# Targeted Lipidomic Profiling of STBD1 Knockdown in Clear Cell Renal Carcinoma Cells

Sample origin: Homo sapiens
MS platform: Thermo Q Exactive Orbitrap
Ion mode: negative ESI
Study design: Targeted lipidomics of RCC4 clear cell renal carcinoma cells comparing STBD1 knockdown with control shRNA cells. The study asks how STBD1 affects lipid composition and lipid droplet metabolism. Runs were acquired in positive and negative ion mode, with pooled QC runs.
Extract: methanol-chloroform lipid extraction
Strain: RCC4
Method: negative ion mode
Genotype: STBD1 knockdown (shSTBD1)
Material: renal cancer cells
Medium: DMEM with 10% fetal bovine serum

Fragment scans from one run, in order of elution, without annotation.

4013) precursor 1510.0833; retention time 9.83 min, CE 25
97.4747 (27)
97.4819 (22)
120.9968 (6)
140.0113 (6)
230.2629 (11)
281.2487 (100)
282.2521 (32)
283.2641 (17)
284.2673 (11)
303.2330 (66)
304.2363 (17)
742.5362 (20)
743.5434 (24)
766.5364 (21)
767.5454 (16)
807.2957 (6)
1125.5065 (7)
1315.3972 (7)

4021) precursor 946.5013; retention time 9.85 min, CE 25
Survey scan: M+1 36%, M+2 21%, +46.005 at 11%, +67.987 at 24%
112.9843 (34)
140.8722 (4)
281.2487 (100)
361.4115 (4)
478.2989 (6)
670.8823 (6)
742.5375 (60)
810.5250 (12)
935.8049 (5)

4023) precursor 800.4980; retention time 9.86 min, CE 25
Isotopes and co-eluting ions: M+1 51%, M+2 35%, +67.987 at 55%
85.0012 (4)
150.0078 (3)
281.2487 (100)
437.4518 (3)
478.2919 (5)
570.0455 (3)
742.5403 (24)
800.4984 (22)

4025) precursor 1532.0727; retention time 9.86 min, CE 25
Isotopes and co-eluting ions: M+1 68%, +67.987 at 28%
78.7217 (8)
97.4758 (12)
118.6624 (9)
181.6764 (9)
281.2484 (100)
283.2639 (24)
303.2327 (47)
419.2574 (8)
511.7309 (7)
580.8121 (12)
580.8924 (19)
591.4667 (8)
742.5396 (22)
766.5361 (16)
1138.2745 (8)
1504.8102 (10)

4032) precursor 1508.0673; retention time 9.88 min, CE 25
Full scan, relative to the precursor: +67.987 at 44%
81.9659 (3)
90.6240 (2)
97.4751 (7)
97.4818 (5)
163.1417 (2)
200.3970 (2)
281.2487 (100)
316.3031 (3)
396.8237 (2)
464.0029 (2)
478.2912 (3)
517.7328 (3)
724.5605 (3)
742.5394 (20)

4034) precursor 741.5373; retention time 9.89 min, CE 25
119.8385 (42)
169.1739 (55)
281.2483 (100)
694.8865 (48)
714.0576 (57)

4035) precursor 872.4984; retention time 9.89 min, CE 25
84.9832 (5)
112.9845 (100)
162.0088 (4)
196.0376 (4)
281.2489 (21)
298.0012 (15)
411.2076 (9)
480.2097 (5)
562.2461 (21)
616.3669 (5)
872.4989 (37)

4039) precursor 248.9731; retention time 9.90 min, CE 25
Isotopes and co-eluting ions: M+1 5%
248.9191 (1)
248.9316 (1)
248.9731 (100)
249.0262 (1)

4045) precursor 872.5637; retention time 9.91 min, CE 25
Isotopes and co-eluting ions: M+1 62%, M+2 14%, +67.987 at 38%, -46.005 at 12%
94.0388 (3)
102.8922 (4)
112.9844 (100)
240.1013 (4)
281.2494 (20)
298.0007 (9)
411.2052 (10)
465.4984 (4)
559.7141 (4)
562.2467 (24)
705.6786 (4)

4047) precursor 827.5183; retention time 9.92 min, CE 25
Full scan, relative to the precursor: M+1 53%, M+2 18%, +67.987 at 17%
78.0569 (5)
133.8987 (5)
134.1246 (5)
281.2489 (100)
282.2514 (8)
350.7388 (5)
478.2901 (5)
502.1873 (6)
580.8012 (11)
580.8834 (12)
742.5356 (16)
827.5132 (18)

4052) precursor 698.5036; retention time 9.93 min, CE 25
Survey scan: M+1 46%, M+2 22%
100.9323 (25)
115.9194 (94)
120.0015 (4)
158.9745 (100)
279.2323 (11)
444.6745 (4)
456.5414 (5)
474.3757 (4)

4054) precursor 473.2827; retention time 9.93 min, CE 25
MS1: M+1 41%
119.8760 (3)
422.8227 (3)
473.2825 (100)
